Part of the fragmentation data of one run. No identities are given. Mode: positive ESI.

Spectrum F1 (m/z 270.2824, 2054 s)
158.137 100; 252.254 16; 253.257 8; 213.190 6; 214.228 5; 251.299 3; 186.233 3; 228.225 3

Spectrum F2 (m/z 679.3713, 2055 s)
662.444 100; 661.286 85; 679.368 69; 633.095 19; 616.076 18; 303.367 17; 649.251 16; 581.700 16; 310.265 15; 400.181 15; 185.169 14; 563.406 13; 594.089 12; 635.509 12; 485.531 12; 491.480 11; 534.601 11; 650.982 11; 644.372 10; 505.485 10; 647.547 9; 642.952 7; 621.105 6; 476.355 6; 475.345 6; 619.334 6; 395.234 5; 609.323 5; 195.025 5; 222.844 5; 426.192 5; 629.248 5; 606.287 5; 529.130 5; 287.131 5; 604.393 5

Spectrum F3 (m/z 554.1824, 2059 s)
537.495 100; 536.514 17; 509.479 7; 311.287 6; 199.123 5; 545.009 4; 494.261 4

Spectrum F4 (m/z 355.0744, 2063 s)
266.982 100; 337.307 37; 255.172 16; 283.267 12; 295.154 7; 299.234 7; 267.877 7; 325.098 6; 285.079 5; 310.117 4; 323.209 4; 199.197 3; 338.232 3; 319.320 3; 271.017 3

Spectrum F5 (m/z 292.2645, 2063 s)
292.263 100; 123.025 14; 250.995 8; 269.008 6; 182.826 4; 248.171 4; 185.058 4; 121.981 3; 115.970 3

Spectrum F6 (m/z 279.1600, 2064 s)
223.055 100; 149.025 93; 95.087 65; 109.102 63; 252.971 43; 176.889 37; 243.274 35; 257.106 32

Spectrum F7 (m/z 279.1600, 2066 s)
205.070 100; 261.278 49; 149.051 29; 167.051 19; 262.263 15; 243.245 14; 221.074 8; 249.098 8; 109.088 7; 193.195 7; 236.891 6; 243.971 6; 219.213 5; 235.184 4; 209.100 4; 177.188 4; 155.152 4; 163.110 4; 153.147 4; 251.207 4; 251.959 3

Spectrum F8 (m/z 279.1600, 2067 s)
261.193 100; 205.078 78; 148.999 38; 167.034 23; 195.204 11; 262.167 11; 243.221 10; 221.120 10; 153.178 8; 237.116 7; 249.207 6; 215.896 6; 131.168 6; 234.044 5; 233.165 5; 238.008 4; 201.122 4; 231.278 4; 175.109 4

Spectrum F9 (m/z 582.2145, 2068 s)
371.089 100; 565.485 67; 526.299 57; 525.385 16; 564.575 15; 519.081 12; 485.140 8; 445.129 5; 355.088 4; 467.552 3

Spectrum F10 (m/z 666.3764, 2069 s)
621.316 100; 509.190 36; 565.253 15; 335.180 9; 279.118 8; 453.128 7; 271.208 6; 223.055 4; 433.158 4

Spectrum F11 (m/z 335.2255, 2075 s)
317.327 100; 205.072 62; 223.160 23; 233.125 18; 318.302 18; 149.007 15; 195.075 13; 326.890 12; 300.187 11; 253.215 9; 243.219 8; 179.182 8; 179.879 7; 207.163 7; 275.243 7; 199.071 7; 272.139 6; 308.160 6; 165.158 6; 301.344 6; 261.186 6; 241.017 6; 281.188 6; 289.266 5; 279.181 5; 128.931 5; 232.230 5; 305.274 5; 193.201 5; 274.170 4; 277.748 4; 247.264 4; 213.208 4; 277.130 4; 293.229 4; 250.882 4

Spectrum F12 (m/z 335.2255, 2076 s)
205.112 100; 317.349 100; 223.148 51; 149.088 49; 299.335 37; 279.154 33; 195.131 29; 261.147 24; 318.379 22; 275.296 18; 289.289 14; 271.141 14; 305.928 11; 193.224 9; 243.222 9; 248.226 9; 288.244 8; 265.178 8; 247.129 8; 123.018 7; 303.254 7; 223.760 7; 197.054 6; 163.061 6; 235.030 5; 249.117 5; 229.169 5; 257.303 5; 189.151 5; 241.874 5; 207.175 5; 286.285 5; 221.165 5; 274.282 4; 169.122 4; 263.268 4

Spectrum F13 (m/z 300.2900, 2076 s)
262.231 100; 151.862 85

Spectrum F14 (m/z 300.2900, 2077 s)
283.234 100; 282.181 38; 240.232 24; 254.319 11; 127.149 9; 200.113 8; 284.117 5; 222.147 5; 255.032 4; 268.156 4; 201.225 4; 226.049 3; 273.137 3; 258.072 3

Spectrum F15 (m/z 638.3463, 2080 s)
582.251 100; 526.188 25; 581.245 11; 393.090 9; 525.182 8; 394.093 7; 470.127 3

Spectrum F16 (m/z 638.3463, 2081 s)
582.273 100; 581.263 15; 621.470 11; 583.207 6; 620.635 4; 629.469 4; 526.269 4

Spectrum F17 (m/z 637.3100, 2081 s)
581.248 100; 637.306 28; 525.185 22; 393.090 7

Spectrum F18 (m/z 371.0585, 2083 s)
355.033 100; 328.983 82; 353.137 20; 194.940 18; 259.242 18; 311.050 8; 147.120 8; 241.175 8; 294.894 7; 313.150 3; 327.194 3; 286.966 3; 268.980 3; 129.032 3

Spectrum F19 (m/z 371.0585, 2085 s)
355.060 100; 328.997 76; 259.167 22; 353.146 21; 195.027 17; 129.031 9; 241.256 8; 295.002 8; 311.020 7; 330.019 6; 147.023 4

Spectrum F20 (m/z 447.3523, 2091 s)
289.143 100; 431.101 64; 141.135 57; 429.521 29; 438.861 22; 307.274 21; 99.087 20; 430.393 14; 411.421 13; 438.246 12; 149.040 8; 391.113 8; 432.070 7; 237.007 6; 387.311 5; 407.358 4; 228.123 4; 123.086 4; 304.316 3; 372.360 3; 128.889 3; 385.143 3; 414.843 3; 362.178 3; 325.326 3

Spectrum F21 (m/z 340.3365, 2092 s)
322.317 100; 323.281 47; 304.310 18; 311.974 14; 76.066 14; 83.087 14; 191.131 13; 277.284 13; 223.177 12; 282.130 12; 210.102 12; 247.112 11; 195.169 11; 268.251 10; 179.092 10; 280.029 10; 177.225 10; 109.089 9; 254.197 9; 213.214 9; 165.139 9; 325.107 9; 256.219 8; 267.119 8; 237.130 7; 274.246 7; 215.206 7; 324.252 6; 331.787 6; 98.085 6; 225.092 5; 167.122 5; 101.994 5; 219.182 4; 206.973 4; 299.375 4

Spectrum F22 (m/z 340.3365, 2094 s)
322.293 100; 323.299 87; 304.260 32; 324.987 27; 247.272 26; 285.262 24; 267.212 20; 281.176 16; 280.227 16; 324.344 14; 110.003 13; 211.240 11; 269.323 11; 271.894 10; 286.273 10; 300.097 10; 237.054 9; 203.130 9; 307.293 9; 189.130 7; 97.062 7; 233.178 7; 242.132 7; 277.228 6; 178.074 6; 163.192 6; 186.043 6; 122.926 6; 151.082 5; 115.009 5; 202.148 5; 249.161 5; 129.103 5; 137.182 5; 139.035 5; 144.059 4

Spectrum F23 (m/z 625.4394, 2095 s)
607.402 100; 608.343 68; 387.089 40; 569.406 34; 579.857 34; 522.207 27; 570.616 26; 616.742 25; 617.397 23; 568.467 22; 566.658 19; 597.665 18; 282.091 16; 602.461 16; 540.126 16; 536.939 15; 541.005 15; 563.037 15; 242.805 14; 606.742 14; 440.532 14; 419.813 14; 565.575 14; 437.348 13; 341.104 12; 222.247 12; 160.191 12; 444.270 11; 567.724 11; 582.475 11; 343.017 10; 528.870 10; 518.203 10; 581.219 9; 535.373 9; 388.299 9

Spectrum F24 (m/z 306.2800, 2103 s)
288.230 100; 289.218 20; 271.231 19; 215.063 16; 268.177 14; 190.137 14; 249.113 13; 188.103 11; 243.165 10; 265.190 8; 245.155 7; 173.190 7; 160.066 6; 187.025 6; 260.199 6; 297.731 5; 207.133 5; 217.188 5; 90.111 5; 251.303 5; 131.018 4; 181.155 4; 270.148 4; 200.220 4; 220.983 3

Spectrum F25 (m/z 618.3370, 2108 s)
601.536 100; 599.942 73; 583.330 73; 600.905 70; 533.053 61; 560.937 57; 558.406 54; 409.412 44; 573.353 36; 548.156 34; 459.344 30; 555.331 29; 585.463 29; 343.345 28; 535.906 27; 529.665 26; 487.917 25; 609.674 25; 455.441 24; 597.584 24; 473.196 22; 591.292 22; 537.202 20; 545.789 20; 577.119 19; 523.415 19; 400.227 19; 165.131 18; 283.266 17; 504.748 16; 576.205 16; 441.193 16; 554.161 16; 301.292 15; 559.391 14; 424.479 14

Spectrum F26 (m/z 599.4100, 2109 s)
219.174 100; 220.177 87; 582.415 49; 221.179 33; 581.717 19; 586.521 19; 526.558 11; 591.207 8; 580.775 8; 577.322 7; 204.154 6; 556.150 6; 555.354 5; 554.562 5; 539.611 4; 179.163 4; 299.235 3; 405.464 3; 588.276 3

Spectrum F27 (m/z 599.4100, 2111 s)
220.107 100; 219.164 98; 582.418 56; 581.321 25; 221.177 22; 526.480 17; 541.470 14; 590.798 10; 586.965 10; 536.275 7; 316.155 6; 385.340 5; 540.057 5; 311.352 4; 313.173 4; 554.372 4; 365.274 4; 299.173 4; 481.570 4; 501.266 4; 537.592 3; 443.246 3; 480.010 3; 567.208 3; 594.162 3

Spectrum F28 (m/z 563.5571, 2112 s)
282.291 100; 545.572 97; 546.823 60; 554.696 32; 313.251 23; 470.181 21; 503.431 19; 247.220 15; 311.111 14; 191.124 14; 531.501 13; 461.431 12; 255.164 11; 504.990 11; 269.165 10; 491.198 9; 377.250 9; 265.278 9; 327.376 8; 319.177 8; 391.407 8; 504.288 7; 535.045 7; 518.967 7; 475.371 7; 502.441 6; 485.384 6; 341.311 5; 213.173 5; 487.178 5; 474.145 5; 363.231 5; 307.104 5; 137.145 5; 547.723 4; 163.134 4

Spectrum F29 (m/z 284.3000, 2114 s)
267.264 100; 249.272 37; 266.277 28; 158.186 17; 248.194 11; 200.197 9; 142.179 9; 144.067 6; 172.206 5; 115.131 5; 135.087 4; 228.224 4; 157.104 3; 111.027 3; 110.116 3; 143.189 3; 170.026 3

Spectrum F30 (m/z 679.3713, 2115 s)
662.537 100; 661.430 100; 505.588 33; 431.338 30; 666.958 29; 503.605 18; 574.407 17; 501.685 17; 475.182 17; 423.298 16; 362.372 15; 594.352 14; 184.030 14; 302.221 13; 199.160 13; 462.198 13; 520.506 12; 636.011 11; 409.139 10; 318.226 10; 616.491 9; 435.413 9; 663.379 8; 634.966 8; 649.217 8; 139.029 8; 494.054 8; 310.358 7; 192.177 7; 633.487 7; 573.249 6; 549.489 6; 491.344 6; 621.286 6; 553.201 6; 416.088 6

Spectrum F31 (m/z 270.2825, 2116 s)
158.172 100; 252.278 24; 253.295 8; 210.187 4; 207.183 3

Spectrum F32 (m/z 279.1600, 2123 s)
149.025 100; 223.052 55; 261.261 46; 153.995 34; 97.067 31

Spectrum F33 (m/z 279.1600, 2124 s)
205.108 100; 261.223 61; 149.054 48; 223.211 19; 111.119 13; 221.158 12; 236.999 11; 219.133 11; 169.176 8; 189.078 7; 209.124 5; 155.065 5; 123.085 5; 181.093 5; 140.029 5; 251.136 4; 191.167 4; 233.205 4; 125.091 4; 236.136 4; 252.165 4; 244.195 4; 165.136 3; 151.023 3

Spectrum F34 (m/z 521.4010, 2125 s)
504.353 100; 503.384 84; 500.038 25; 505.354 20; 512.406 20; 285.262 17; 435.743 16; 408.708 15; 349.225 14; 449.656 13; 155.129 12; 313.321 11; 479.511 11; 507.440 10; 293.323 9; 387.406 9; 461.511 9; 311.333 9; 389.439 8; 493.943 8; 491.394 8; 269.240 8; 233.209 8; 421.513 8; 488.373 8; 209.094 7; 490.354 7; 305.130 7; 475.368 7; 391.366 7; 241.272 7; 462.483 7; 237.242 7; 463.495 6; 317.865 6; 513.553 6

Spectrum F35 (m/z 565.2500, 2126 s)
509.243 100; 547.402 21; 548.260 19; 271.242 13; 335.159 12; 282.243 7; 527.008 7; 310.385 7; 284.323 6; 453.067 6; 305.297 5; 241.254 5; 279.066 4; 309.297 4; 558.115 4; 215.188 3; 253.261 3

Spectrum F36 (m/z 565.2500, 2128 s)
509.212 100; 547.450 26; 335.187 22; 548.476 21; 505.352 15; 453.136 9; 281.311 8; 309.339 6; 271.257 6; 533.442 5; 178.050 5; 529.651 4; 535.483 4; 215.127 4; 241.217 4; 447.336 4; 546.456 4; 369.450 3; 544.601 3; 543.943 3; 393.415 3

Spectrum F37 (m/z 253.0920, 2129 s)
235.139 100; 193.053 57; 211.062 51; 175.034 21; 207.165 19; 195.146 19; 221.155 19; 109.005 19; 217.226 17; 59.062 15; 177.029 15; 151.136 13; 179.187 13; 225.085 11; 197.085 7; 125.115 7; 126.910 6; 194.090 6; 209.174 6; 141.099 6; 99.061 4; 130.089 3; 236.194 3; 199.033 3; 191.194 3; 121.136 3; 169.115 3

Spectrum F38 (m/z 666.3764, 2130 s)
621.316 100; 509.190 40; 565.254 16; 335.181 11; 279.117 8; 271.208 7; 453.128 6; 433.161 3

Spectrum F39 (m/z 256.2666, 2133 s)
238.086 100; 239.216 51; 228.132 34; 182.138 26; 113.088 24; 224.200 22; 214.225 19; 212.182 18; 221.250 18; 194.160 17; 137.111 16; 220.271 15; 177.961 14; 145.112 14; 195.184 10; 172.028 8; 116.014 8; 102.093 8; 153.948 7; 185.044 6; 83.095 6; 164.012 6; 173.117 5; 155.108 5; 158.045 5; 128.084 3

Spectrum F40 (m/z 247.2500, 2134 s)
135.138 100; 163.164 88; 229.232 65; 191.221 55; 121.150 31; 165.080 19; 124.117 15; 205.214 14; 123.158 10; 230.169 8; 203.150 7; 206.228 6; 137.170 5; 185.196 5; 105.031 5; 175.969 4; 125.071 4; 189.180 4

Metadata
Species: Mus musculus
Instrument: LTQ Orbitrap Velos
Preparation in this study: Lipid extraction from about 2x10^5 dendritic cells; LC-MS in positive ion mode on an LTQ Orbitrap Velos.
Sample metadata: time: 4 h; method: lipidomics, positive mode, LTQ Orbitrap Velos; material: dendritic cells; treatment: West Nile virus wild type (WNV-NY)
Data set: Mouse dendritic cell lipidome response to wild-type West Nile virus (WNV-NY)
